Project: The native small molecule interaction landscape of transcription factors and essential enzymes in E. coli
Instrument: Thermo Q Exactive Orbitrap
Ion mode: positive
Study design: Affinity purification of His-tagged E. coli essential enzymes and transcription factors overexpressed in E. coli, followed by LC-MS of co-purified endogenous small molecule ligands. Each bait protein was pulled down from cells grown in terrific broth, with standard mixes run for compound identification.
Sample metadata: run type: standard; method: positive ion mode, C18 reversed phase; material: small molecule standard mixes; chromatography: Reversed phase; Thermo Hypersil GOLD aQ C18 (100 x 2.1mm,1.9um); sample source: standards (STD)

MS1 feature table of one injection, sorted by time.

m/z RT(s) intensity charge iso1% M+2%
282.024 200 1.5e5 - - -
298.076 200 1.5e5 - - -
343.039 200 1.5e5 - - -
333.054 200 1.3e5 - - -
633.987 200 1.2e5 1 39 70
313.088 200 1.1e5 1 21 -
755.069 200 1.1e5 1 29 -
571.044 200 1.1e5 - - -
353.992 200 1.1e5 - - -
454.914 200 1.0e5 - - -
323.040 200 9.6e4 - - -
261.073 200 9.5e4 - - -
395.060 200 8.2e4 - - -
310.999 200 8.2e4 - - -
199.075 200 8.0e4 - - -
367.998 200 7.8e4 - - -
372.029 200 7.7e4 - - -
358.985 200 7.4e4 - - -
343.079 200 7.3e4 - - -
297.159 200 7.1e4 - - -
328.996 200 6.9e4 - - -
267.411 200 6.1e4 - - -
227.071 200 6.0e4 - - -
371.992 200 5.9e4 - - -
375.065 200 5.9e4 - - -
315.043 200 5.7e4 - - -
334.186 200 5.1e4 - - -
342.082 200 4.5e4 - - -
361.086 200 4.5e4 - - -
326.994 200 4.4e4 - - -
460.974 200 4.2e4 - - -
422.975 200 4.1e4 - - -
361.049 200 4.1e4 - - -
308.984 200 4.0e4 - - -
474.990 200 3.8e4 - - -
371.034 200 3.6e4 - - -
253.049 200 3.5e4 - - -
238.061 200 3.4e4 - - -
342.966 200 3.4e4 - - -
300.122 200 3.2e4 - - -
